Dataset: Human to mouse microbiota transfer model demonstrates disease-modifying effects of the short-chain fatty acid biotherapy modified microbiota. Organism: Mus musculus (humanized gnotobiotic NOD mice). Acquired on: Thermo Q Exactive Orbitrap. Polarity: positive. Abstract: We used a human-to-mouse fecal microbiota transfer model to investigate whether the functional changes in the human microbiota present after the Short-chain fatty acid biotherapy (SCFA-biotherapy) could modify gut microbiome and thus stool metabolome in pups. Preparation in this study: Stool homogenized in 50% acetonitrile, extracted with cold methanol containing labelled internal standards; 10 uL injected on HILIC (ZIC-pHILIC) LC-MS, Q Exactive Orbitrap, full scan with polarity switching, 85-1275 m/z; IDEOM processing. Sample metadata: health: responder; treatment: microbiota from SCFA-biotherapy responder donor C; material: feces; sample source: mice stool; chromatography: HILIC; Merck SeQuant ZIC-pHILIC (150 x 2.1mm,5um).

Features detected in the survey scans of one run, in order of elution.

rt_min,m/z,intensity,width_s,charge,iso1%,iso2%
5.83,209.118,2.0e6,17,-,-,-
5.83,148.097,1.9e6,25,-,-,-
5.83,332.113,1.1e6,69,-,-,-
5.85,240.124,4.5e6,75,-,-,-
5.85,260.113,1.9e6,65,-,-,-
5.85,397.197,1.7e6,10,-,-,-
5.85,250.108,1.5e6,81,-,-,-
5.85,216.087,1.3e6,78,-,-,-
5.85,168.066,1.3e6,35,-,-,-
5.85,111.044,1.2e6,69,-,-,-
5.85,230.085,1.2e6,13,-,-,-
5.85,611.266,1.1e6,15,-,-,-
5.85,290.137,1.1e6,85,-,-,-
5.86,335.125,1.2e6,8,-,-,-
5.86,542.271,1.1e6,13,-,-,-
5.86,401.141,1.1e6,29,-,-,-
5.88,208.097,2.2e6,38,-,-,-
5.88,212.137,1.9e6,51,-,-,-
5.88,232.097,1.1e6,22,-,-,-
5.89,255.087,5.2e6,66,-,-,-
5.89,369.164,4.0e6,10,-,-,-
5.89,280.117,2.6e6,73,-,-,-
5.89,242.103,2.5e6,37,-,-,-
5.89,184.097,2.0e6,58,-,-,-
5.89,362.123,1.8e6,25,-,-,-
5.89,389.171,1.7e6,11,-,-,-
5.89,198.113,1.4e6,76,-,-,-
5.89,298.147,1.4e6,14,-,-,-
5.89,359.182,1.4e6,19,-,-,-
5.89,246.098,1.3e6,71,-,-,-
5.89,393.167,1.2e6,42,-,-,-
5.89,309.158,1.1e6,7,-,-,-
5.89,334.179,1.1e6,6,-,-,-
5.89,344.183,1.1e6,12,-,-,-
5.89,340.187,1.1e6,11,-,-,-
5.91,184.061,4.4e6,24,-,-,-
5.91,400.139,4.3e6,19,-,-,-
5.91,292.118,2.9e6,70,-,-,-
5.91,350.123,2.4e6,43,-,-,-
5.91,391.208,2.4e6,12,-,-,-
5.91,556.299,2.3e6,11,1,36,-
5.91,319.128,1.7e6,25,-,-,-
5.91,242.114,1.7e6,13,-,-,-
5.91,315.156,1.4e6,30,-,-,-
5.91,284.148,1.3e6,17,-,-,-
5.91,328.138,1.3e6,20,-,-,-
5.91,287.125,1.2e6,26,-,-,-
5.91,356.133,1.2e6,35,-,-,-
5.91,347.160,1.2e6,22,-,-,-
5.92,256.118,4.3e6,34,-,-,-
5.92,355.186,3.9e6,13,1,24,-
5.92,210.077,2.5e6,24,-,-,-
5.92,281.150,2.4e6,86,-,-,-
5.92,337.140,1.8e6,23,-,-,-
5.92,240.069,1.8e6,10,-,-,-
5.92,213.124,1.8e6,56,-,-,-
5.92,262.108,1.6e6,57,-,-,-
5.92,253.119,1.5e6,30,-,-,-
5.92,224.128,1.4e6,23,-,-,-
5.92,237.124,1.4e6,40,-,-,-
5.94,364.139,2.6e6,33,-,-,-
5.94,613.282,1.9e6,19,-,-,-
5.94,232.118,1.6e6,52,-,-,-
5.94,303.134,1.5e6,43,-,-,-
5.94,300.144,1.4e6,35,-,-,-
5.94,318.167,1.2e6,20,-,-,-
5.94,378.119,1.2e6,91,-,-,-
5.94,273.145,1.2e6,55,-,-,-
5.94,405.167,1.1e6,26,-,-,-
5.94,392.133,1.1e6,9,-,-,-
5.95,266.102,3.8e6,69,-,-,-
5.95,239.139,3.4e6,14,-,-,-
5.95,190.108,2.5e6,73,-,-,-
5.95,282.133,2.4e6,80,-,-,-
5.95,228.123,2.3e6,78,-,-,-
5.95,204.124,2.3e6,16,-,-,-
5.95,273.124,2.3e6,11,-,-,-
5.95,116.071,2.2e6,71,-,-,-
5.95,316.138,2.0e6,15,-,-,-
5.95,251.103,1.9e6,23,-,-,-
5.95,325.092,1.8e6,43,-,-,-
5.95,258.079,1.4e6,19,-,-,-
5.95,170.118,1.1e6,10,-,-,-
5.97,200.092,5.1e6,88,-,-,-
5.97,279.136,4.2e6,25,-,-,-
5.97,352.138,4.2e6,25,-,-,-
5.97,258.134,3.9e6,92,-,-,-
5.97,174.113,3.3e6,60,-,-,-
5.97,182.081,3.3e6,114,-,-,-
5.97,224.092,2.8e6,59,-,-,-
5.97,244.118,2.8e6,95,-,-,-
5.97,238.108,2.8e6,71,-,-,-
5.97,322.128,2.7e6,68,-,-,-
5.97,324.144,2.6e6,27,-,-,-
5.97,294.132,2.5e6,32,-,-,-
5.97,308.112,2.4e6,24,-,-,-
5.97,278.102,2.1e6,62,-,-,-
5.97,271.130,2.0e6,10,-,-,-
5.97,338.123,2.0e6,19,-,-,-
5.97,306.149,2.0e6,18,-,-,-
